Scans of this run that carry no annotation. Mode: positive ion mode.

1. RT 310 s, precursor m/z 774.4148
# +++ (over 50%)
771.415	604.282	564.406	458.217	401.219	397.238	397.155	395.285	332.147	323.182	318.240	308.903	301.228	215.065
# ++ (15 to 50%)
483.149	394.202	375.190	319.258	238.079	209.077	184.954	167.105

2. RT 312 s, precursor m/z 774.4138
# +++ (over 50%)
774.406
# + (up to 15%)
771.393	771.241	714.928	699.259	564.269	486.194	483.267	419.250	399.156	395.186	393.204	392.197	371.188	363.183	342.174	322.087	225.126	179.109	173.132	165.112	147.122

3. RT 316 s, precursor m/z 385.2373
# +++ (over 50%)
385.232
# ++ (15 to 50%)
383.217
# + (up to 15%)
383.284	369.239	366.144	365.131	362.122	342.215	341.205	324.204	323.203	318.103	287.159	260.200	247.132	244.231	235.109	186.131	174.134	168.110	147.122	137.093

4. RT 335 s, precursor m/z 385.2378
# +++ (over 50%)
385.234
# ++ (15 to 50%)
341.209
# + (up to 15%)
383.269	383.221	383.080	349.692	347.258	338.902	338.174	323.196	317.103	305.106	285.186	246.008	230.207	217.124	215.132	214.989	210.975	184.960	161.097	145.104

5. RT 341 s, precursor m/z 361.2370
# +++ (over 50%)
361.234
# ++ (15 to 50%)
359.217
# + (up to 15%)
345.242	345.207	343.224	341.736	341.211	341.177	327.227	321.275	301.214	286.312	263.730	226.125	212.061	187.113	179.120	125.133	121.068	120.080	119.094	113.063

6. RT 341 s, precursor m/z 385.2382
# +++ (over 50%)
385.234
# + (up to 15%)
383.214	382.266	365.204	349.275	341.204	341.166	321.202	318.171	315.185	311.195	305.154	304.219	296.015	267.040	249.925	219.079	182.059	175.115	152.943	151.073	133.961

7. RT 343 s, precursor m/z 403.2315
# +++ (over 50%)
403.228
# ++ (15 to 50%)
387.249
# + (up to 15%)
388.250	387.388	386.224	385.253	360.001	359.145	355.256	351.208	345.233	328.924	321.255	320.255	315.192	292.791	274.180	241.196	207.131	204.177	188.965	127.082

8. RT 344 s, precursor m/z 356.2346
# +++ (over 50%)
320.254
# ++ (15 to 50%)
356.232	321.259
# + (up to 15%)
340.123	338.188	336.237	324.983	320.310	315.118	311.195	274.114	257.089	253.167	246.786	228.110	220.939	189.099	183.110	177.091	151.049	145.032	128.062

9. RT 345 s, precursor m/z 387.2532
# +++ (over 50%)
387.248	385.235
# + (up to 15%)
368.314	363.218	355.143	353.020	350.742	341.722	341.207	335.912	335.225	334.003	314.684	313.950	308.235	298.705	292.233	246.129	230.893	212.122	164.086	111.079

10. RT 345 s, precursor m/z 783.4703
# +++ (over 50%)
403.226
# ++ (15 to 50%)
404.229
# + (up to 15%)
781.204	739.307	707.074	456.162	421.232	420.252	406.244	405.226	399.256	399.208	389.251	365.269	365.128	356.243	355.260	346.158	320.254	238.131	235.097	145.082

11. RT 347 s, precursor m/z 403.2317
# +++ (over 50%)
403.226	387.250
# ++ (15 to 50%)
388.248
# + (up to 15%)
401.224	364.201	352.268	351.928	341.207	341.174	320.253	271.091	270.227	239.173	218.178	204.934	196.095	191.108	175.094	163.076	151.014	126.103	121.105

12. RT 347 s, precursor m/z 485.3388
# +++ (over 50%)
485.332
# ++ (15 to 50%)
373.250	372.249
# + (up to 15%)
483.351	483.276	451.761	427.083	406.264	405.261	388.250	387.241	366.681	353.143	306.121	298.179	281.047	259.154	225.162	215.120	189.129	150.096	137.063

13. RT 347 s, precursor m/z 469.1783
# +++ (over 50%)
387.248
# ++ (15 to 50%)
388.251
# + (up to 15%)
469.177	467.277	466.964	466.227	428.116	423.246	410.053	389.260	389.070	385.234	344.963	339.201	330.995	325.176	299.283	279.152	259.193	169.092	140.071	61.042

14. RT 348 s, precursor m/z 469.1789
# +++ (over 50%)
387.248
# ++ (15 to 50%)
388.252
# + (up to 15%)
469.177	467.176	445.997	430.280	425.776	423.086	389.286	389.251	328.242	312.175	294.811	291.169	262.136	251.144	239.108	223.106	215.982	204.026	200.142	117.068

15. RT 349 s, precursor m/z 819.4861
# +++ (over 50%)
421.228
# ++ (15 to 50%)
377.233	321.138
# + (up to 15%)
816.426	777.986	617.216	543.340	485.390	485.336	477.271	472.245	457.166	422.229	392.820	390.182	365.145	264.021	257.137	255.117	149.101	146.982	91.056

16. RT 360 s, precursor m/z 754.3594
# +++ (over 50%)
754.353
# ++ (15 to 50%)
492.224	403.223	320.251
# + (up to 15%)
752.495	751.495	683.315	503.553	499.840	443.194	435.257	398.199	393.213	387.267	385.177	373.154	363.252	321.135	296.135	220.154	183.070	171.114

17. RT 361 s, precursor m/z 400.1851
# +++ (over 50%)
359.191	320.254
# ++ (15 to 50%)
385.237	381.162	363.184	355.259	320.079	317.007	304.251	282.106	257.153	242.158	237.161	236.078	231.059	223.118	197.121	178.027	173.090	153.019	121.096	105.075

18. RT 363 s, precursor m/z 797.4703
# +++ (over 50%)
797.465
# ++ (15 to 50%)
795.422	320.256
# + (up to 15%)
769.241	591.262	551.232	536.741	530.241	504.303	435.760	433.304	421.141	417.188	404.218	403.220	384.109	359.254	348.257	314.285	272.134	235.128	226.951

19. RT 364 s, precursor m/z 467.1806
# +++ (over 50%)
387.249
# ++ (15 to 50%)
467.179	388.256
# + (up to 15%)
465.264	464.341	459.113	449.300	412.123	390.261	389.259	365.144	349.897	316.859	309.173	309.040	239.041	235.079	234.195	221.045	189.157	156.105	147.076

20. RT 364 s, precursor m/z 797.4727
# +++ (over 50%)
797.463
# ++ (15 to 50%)
795.417
# + (up to 15%)
794.465	753.432	667.372	657.353	649.164	512.975	498.204	495.352	477.275	477.141	429.831	419.215	337.245	330.149	320.258	306.023	279.099	275.153	227.122	216.922

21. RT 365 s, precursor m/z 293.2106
# +++ (over 50%)
293.207
# ++ (15 to 50%)
160.131
# + (up to 15%)
291.233	291.195	291.156	277.088	275.197	274.233	265.177	258.133	247.129	242.140	216.161	170.155	167.111	162.139	137.065	136.977	134.120	117.844	112.082	99.072

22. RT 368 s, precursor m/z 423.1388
# +++ (over 50%)
341.207
# ++ (15 to 50%)
421.135	343.224	342.211
# + (up to 15%)
406.290	399.789	357.191	338.210	337.202	320.198	319.202	261.080	244.139	237.125	217.169	201.143	189.160	179.085	147.115	130.072	129.086	112.871

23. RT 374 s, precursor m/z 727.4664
# +++ (over 50%)
727.458
# ++ (15 to 50%)
383.205
# + (up to 15%)
725.406	724.281	596.315	571.844	552.223	531.232	475.312	434.274	429.728	321.184	301.207	270.100	245.134	243.106	230.135	214.972	187.111	185.100	181.112	149.096

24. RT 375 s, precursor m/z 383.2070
# +++ (over 50%)
383.203
# + (up to 15%)
381.234	380.273	369.262	365.143	363.269	354.198	343.243	327.140	306.258	302.143	301.218	301.135	295.187	267.120	204.152	195.140	177.096	175.148	173.130	172.123	137.093

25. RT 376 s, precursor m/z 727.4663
# +++ (over 50%)
727.459
# ++ (15 to 50%)
383.202
# + (up to 15%)
680.276	650.772	641.328	637.177	637.067	453.077	404.278	393.250	367.242	327.143	256.993	228.134	206.070	195.109	156.090	155.107	153.093	145.082	141.000	116.088

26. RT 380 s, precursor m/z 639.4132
# +++ (over 50%)
639.405
# + (up to 15%)
636.383	636.338	636.193	635.731	621.307	619.557	589.226	587.801	533.247	487.147	412.199	405.123	383.204	315.178	290.253	260.136	245.127	243.178	233.051	227.125	226.951

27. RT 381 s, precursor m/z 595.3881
# +++ (over 50%)
593.205	592.359	580.244	509.275	505.278	499.688	442.164	405.255	391.256	383.203	365.139	322.942	272.171	266.130	263.134	227.026	195.126	185.076	179.109	160.116	151.147	150.096

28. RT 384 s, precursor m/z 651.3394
# +++ (over 50%)
651.333
# ++ (15 to 50%)
649.450	649.392
# + (up to 15%)
649.155	649.101	533.165	412.507	371.188	369.079	333.200	307.230	292.911	262.223	261.197	233.151	195.082	190.989	179.072	156.065	147.120	95.051	44.937

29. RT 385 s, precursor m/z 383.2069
# +++ (over 50%)
383.203
# ++ (15 to 50%)
381.243
# + (up to 15%)
374.096	373.081	364.961	352.717	344.195	336.967	327.939	321.227	284.189	281.154	248.125	227.170	185.060	167.113	161.135	159.118	143.088	137.140	135.833	100.075

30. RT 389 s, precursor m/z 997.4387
# +++ (over 50%)
385.234
# ++ (15 to 50%)
636.185	635.184	633.185	383.201
# + (up to 15%)
638.185	637.180	634.193	555.258	412.224	387.242	386.238	384.204	327.061	317.132	291.095	274.088	273.150	269.113	246.126	155.087	149.069

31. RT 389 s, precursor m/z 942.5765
# +++ (over 50%)
942.563
# ++ (15 to 50%)
636.182	635.187	634.202	633.182
# + (up to 15%)
860.808	636.244	549.328	526.340	498.306	479.273	448.122	367.181	335.081	332.253	331.140	330.163	294.121	293.047	283.046	219.138	177.091

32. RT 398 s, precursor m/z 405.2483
# +++ (over 50%)
405.245
# ++ (15 to 50%)
403.246
# + (up to 15%)
403.134	387.047	369.242	367.981	358.164	343.209	341.204	341.085	339.189	327.212	315.162	313.209	307.156	293.203	265.128	259.164	239.053	199.141	135.115	107.091

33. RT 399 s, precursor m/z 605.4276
# +++ (over 50%)
605.422
# + (up to 15%)
561.153	559.283	493.271	486.295	470.887	418.257	363.195	347.221	333.156	304.202	299.162	291.254	288.923	270.312	257.124	200.111	181.082	167.064	164.072	163.093	147.122

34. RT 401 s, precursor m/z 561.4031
# +++ (over 50%)
561.397
# + (up to 15%)
559.433	559.340	544.417	530.988	508.239	483.180	466.145	411.170	367.161	341.218	292.223	289.928	288.922	281.197	268.053	263.129	216.943	214.132	199.107	195.051	176.146

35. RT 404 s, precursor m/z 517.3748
# +++ (over 50%)
517.369
# + (up to 15%)
515.081	514.102	505.161	501.273	479.286	462.136	438.301	432.297	399.168	393.676	391.063	385.244	363.074	315.153	313.227	312.185	269.864	180.136	167.067	122.106	95.022

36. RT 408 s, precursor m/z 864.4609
# +++ (over 50%)
810.373	792.328	742.333	528.245	499.295	498.302	481.229	459.223	452.239	446.119	441.114	393.264	389.215	365.162	314.143	269.952	269.093	265.073	205.131	188.140	184.957	180.072

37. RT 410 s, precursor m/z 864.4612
# +++ (over 50%)
864.451
# + (up to 15%)
807.444	751.369	743.325	742.348	736.392	686.440	646.341	498.287	483.306	403.714	389.156	386.205	385.204	374.157	343.215	308.109	270.138	263.087	175.091	171.080	139.078

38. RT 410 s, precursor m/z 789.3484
# +++ (over 50%)
789.337
# ++ (15 to 50%)
678.254	676.247
# + (up to 15%)
679.263	677.258	613.297	580.188	579.210	547.211	490.258	489.099	454.446	449.128	447.116	428.247	415.179	406.249	395.245	257.073	234.109	208.146	158.055

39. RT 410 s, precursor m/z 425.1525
# +++ (over 50%)
343.222
# ++ (15 to 50%)
425.146	423.148	385.184	344.226
# + (up to 15%)
423.304	413.659	411.298	381.157	364.132	345.236	343.279	327.229	321.209	289.027	235.066	230.161	223.103	215.984	194.096	177.164	145.099

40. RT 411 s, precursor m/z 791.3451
# +++ (over 50%)
791.337	789.342	676.255
# ++ (15 to 50%)
679.261	678.252	341.266	234.113
# + (up to 15%)
777.226	771.892	680.271	677.258	532.346	528.510	489.262	458.332	382.176	375.098	346.206	325.188	269.119	254.136	191.061

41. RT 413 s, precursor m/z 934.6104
# +++ (over 50%)
182.117
# ++ (15 to 50%)
934.601	753.483	200.130
# + (up to 15%)
932.507	920.428	891.996	754.490	712.323	675.374	487.310	485.314	407.224	354.161	353.173	338.214	337.210	276.935	241.162	184.121	183.118	145.104

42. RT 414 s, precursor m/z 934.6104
# +++ (over 50%)
182.117
# ++ (15 to 50%)
934.598	183.121
# + (up to 15%)
754.481	753.485	597.447	469.227	411.275	366.246	341.273	324.230	292.992	275.061	257.114	251.172	237.124	217.086	211.146	172.132	135.097	134.071	95.942

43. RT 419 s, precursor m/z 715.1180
# +++ (over 50%)
715.108	635.181	634.185	633.185
# ++ (15 to 50%)
713.108	636.180	554.256	553.257
# + (up to 15%)
637.292	637.195	602.512	555.262	525.148	411.252	385.029	383.024	378.249	273.146	271.127	211.160	167.103	165.089

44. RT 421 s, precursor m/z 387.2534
# +++ (over 50%)
387.248
# ++ (15 to 50%)
385.240
# + (up to 15%)
385.346	385.301	384.272	348.290	334.087	332.111	322.995	315.227	311.205	310.162	309.175	302.137	293.203	232.146	231.907	227.125	205.054	168.144	133.087	121.101

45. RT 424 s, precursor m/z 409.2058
# +++ (over 50%)
409.201
# ++ (15 to 50%)
349.196	308.294
# + (up to 15%)
407.255	406.389	397.072	392.307	389.193	388.062	353.689	350.204	337.168	331.263	310.307	310.055	277.168	271.111	249.176	231.183	181.127	143.085	105.071

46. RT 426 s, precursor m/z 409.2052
# +++ (over 50%)
409.200
# ++ (15 to 50%)
349.199
# + (up to 15%)
407.207	406.731	391.071	379.190	378.184	364.072	355.203	352.291	350.197	326.100	325.062	308.291	280.187	260.213	254.999	235.134	141.163	140.054	121.099	118.123

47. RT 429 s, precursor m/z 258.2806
# +++ (over 50%)
256.297	256.151	239.173	238.078	237.133	232.240	218.943	217.967	215.106	195.134	189.099	187.090	184.976	183.110	180.978	179.103	175.104	163.058	149.040	145.065	141.104	127.935

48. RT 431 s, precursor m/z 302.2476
# +++ (over 50%)
302.246
# + (up to 15%)
300.196	283.198	270.162	263.740	259.285	258.274	231.132	230.896	221.122	207.145	177.171	174.135	161.130	157.111	153.056	152.891	145.101	134.106	120.884	117.073	110.941

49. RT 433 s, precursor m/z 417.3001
# +++ (over 50%)
417.295
# ++ (15 to 50%)
414.326
# + (up to 15%)
414.684	402.360	386.699	386.230	383.345	361.173	331.249	304.251	302.099	296.080	295.200	288.865	271.239	259.937	229.028	199.113	173.125	158.108	156.102	139.046

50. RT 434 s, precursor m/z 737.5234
# +++ (over 50%)
737.513
# + (up to 15%)
735.923	683.123	658.374	634.146	604.120	563.371	485.164	435.157	418.311	379.943	379.136	376.320	345.198	339.100	302.253	269.286	254.162	238.982	219.132	204.154	147.115

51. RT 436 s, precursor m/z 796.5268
# +++ (over 50%)
796.518
# + (up to 15%)
716.632	682.442	681.457	667.377	590.342	583.378	557.346	459.308	458.298	445.268	314.292	310.065	301.187	289.156	263.843	249.158	241.976	236.136	235.137	233.151	181.126

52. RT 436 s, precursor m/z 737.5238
# +++ (over 50%)
737.515
# ++ (15 to 50%)
735.475	707.508
# + (up to 15%)
697.487	522.607	464.295	419.268	416.315	415.281	412.224	370.215	363.104	348.302	348.094	347.177	300.100	297.125	195.104	175.036	165.125	109.060	94.925

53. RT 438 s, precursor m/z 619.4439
# +++ (over 50%)
619.437
# + (up to 15%)
617.311	604.395	544.236	501.608	371.065	353.304	340.072	318.238	318.093	287.183	286.303	277.176	273.143	225.090	217.160	214.910	188.965	165.123	163.109	143.090	139.109

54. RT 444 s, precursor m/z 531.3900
# +++ (over 50%)
531.383
# + (up to 15%)
529.809	529.238	517.447	508.186	492.239	491.325	484.148	452.366	425.222	401.231	398.895	380.168	376.109	348.172	319.212	289.183	217.125	216.922	206.121	171.021	137.056

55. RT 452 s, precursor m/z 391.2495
# +++ (over 50%)
263.178	262.178
# ++ (15 to 50%)
372.197	371.169	368.077	354.266	354.232	353.059	350.206	336.134	330.275	321.237	300.217	298.853	283.163	225.043	215.115	170.012	167.008	156.142	149.020	136.070

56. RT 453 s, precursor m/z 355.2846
# +++ (over 50%)
355.281
# + (up to 15%)
337.274	337.182	336.288	330.695	307.178	305.203	301.221	298.183	291.166	288.917	288.202	283.220	275.166	220.933	198.047	193.124	189.064	167.090	163.149	133.018	101.071

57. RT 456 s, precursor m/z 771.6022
# +++ (over 50%)
397.291
# ++ (15 to 50%)
399.301	398.290
# + (up to 15%)
654.305	586.779	581.421	581.272	570.246	515.176	339.115	330.137	286.050	270.152	263.126	259.138	226.951	189.167	187.096	184.962	156.102	129.020	118.052

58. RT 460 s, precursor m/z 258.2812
# +++ (over 50%)
258.278
# + (up to 15%)
256.292	256.268	241.273	228.134	226.122	225.147	220.108	216.132	215.988	215.205	201.101	189.168	179.138	179.074	176.059	166.078	136.116	128.059	113.059	95.084	93.067

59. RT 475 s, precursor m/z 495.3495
# +++ (over 50%)
495.344
# + (up to 15%)
493.775	493.320	478.331	477.336	465.191	455.312	451.311	450.293	443.751	401.992	362.919	351.962	335.124	326.297	288.178	284.189	249.189	242.276	161.127	158.967	111.047

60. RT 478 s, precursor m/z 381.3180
# +++ (over 50%)
381.313	363.302
# ++ (15 to 50%)
379.202	365.303	364.307	323.274	304.263
# + (up to 15%)
379.295	366.330	363.855	331.212	315.259	297.228	254.212	239.918	207.094	197.131	180.090	157.111	155.073	141.071	129.050

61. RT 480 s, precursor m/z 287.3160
# +++ (over 50%)
285.323	285.297	285.095	269.300	268.293	255.149	239.200	221.930	220.932	219.132	219.020	201.126	193.113	184.119	175.089	157.975	140.146	137.135	132.054	114.088	107.887

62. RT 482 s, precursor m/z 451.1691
# +++ (over 50%)
369.239
# ++ (15 to 50%)
449.163	370.243
# + (up to 15%)
440.341	430.230	413.256	384.190	372.238	371.247	369.170	363.096	320.289	310.167	267.753	263.898	221.208	213.986	212.931	200.861	191.039	184.894	165.023

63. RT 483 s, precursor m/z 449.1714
# +++ (over 50%)
369.239
# ++ (15 to 50%)
370.238
# + (up to 15%)
447.304	446.278	431.309	421.299	403.216	395.032	379.690	369.170	338.180	333.189	281.177	270.063	255.171	246.079	232.134	162.093	147.083	143.085	113.044	112.048

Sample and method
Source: Cyanobacteria
Instrument: maXis
Preparation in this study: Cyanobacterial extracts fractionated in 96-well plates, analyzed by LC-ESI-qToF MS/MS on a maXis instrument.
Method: LC-ESI-qToF MS/MS, maXis
Project: Cyanobacteria
